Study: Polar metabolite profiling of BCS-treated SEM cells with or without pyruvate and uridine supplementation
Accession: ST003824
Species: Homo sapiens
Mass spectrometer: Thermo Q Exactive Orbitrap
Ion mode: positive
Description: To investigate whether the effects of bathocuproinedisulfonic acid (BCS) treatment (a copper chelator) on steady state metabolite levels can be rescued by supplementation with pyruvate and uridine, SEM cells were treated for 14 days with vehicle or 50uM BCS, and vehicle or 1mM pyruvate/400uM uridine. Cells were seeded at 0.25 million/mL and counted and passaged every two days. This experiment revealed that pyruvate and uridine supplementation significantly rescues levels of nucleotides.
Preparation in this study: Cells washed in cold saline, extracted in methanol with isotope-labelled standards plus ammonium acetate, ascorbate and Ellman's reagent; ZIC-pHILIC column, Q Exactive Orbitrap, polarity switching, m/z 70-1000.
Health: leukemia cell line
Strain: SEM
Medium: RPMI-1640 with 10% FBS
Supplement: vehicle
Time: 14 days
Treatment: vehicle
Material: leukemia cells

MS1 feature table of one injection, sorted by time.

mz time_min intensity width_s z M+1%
439.950 12.18 4.3e4 18 - -
297.055 12.20 1.3e5 12 - -
416.984 12.20 1.3e5 35 - -
372.033 12.20 5.2e4 20 - -
375.051 12.20 5.0e4 11 - -
176.994 12.20 3.9e4 9 - -
256.030 12.23 1.2e5 12 - -
236.997 12.23 9.9e4 12 - -
698.964 12.23 5.9e4 9 - -
710.501 12.25 8.6e4 44 - -
230.989 12.25 5.8e4 12 - -
340.026 12.25 4.3e4 21 - -
435.977 12.28 6.6e4 14 - -
152.056 12.28 4.9e4 32 - -
709.928 12.30 3.6e5 46 - -
455.022 12.30 6.0e4 18 - -
232.042 12.30 4.2e4 21 - -
322.032 12.30 4.2e4 18 - -
828.250 12.33 2.8e5 21 - -
709.784 12.33 2.7e5 38 - -
706.076 12.33 1.3e5 58 - -
606.082 12.33 1.2e5 12 - -
823.589 12.33 9.3e4 17 - -
341.001 12.33 6.2e4 15 - -
830.502 12.33 5.4e4 34 - -
987.905 12.33 4.3e4 12 - -
824.091 12.33 4.3e4 12 - -
250.050 12.33 3.9e4 26 - -
705.789 12.33 3.7e4 15 - -
828.084 12.36 3.0e5 23 3 83
993.700 12.36 1.6e5 24 - -
828.585 12.36 1.5e5 15 - -
284.991 12.36 9.9e4 21 - -
259.938 12.36 8.2e4 21 - -
278.973 12.36 7.3e4 20 - -
621.312 12.36 7.1e4 31 - -
499.949 12.36 5.5e4 20 - -
993.097 12.36 5.3e4 15 - -
243.964 12.38 4.7e5 21 1 8
304.022 12.38 1.5e5 18 1 19
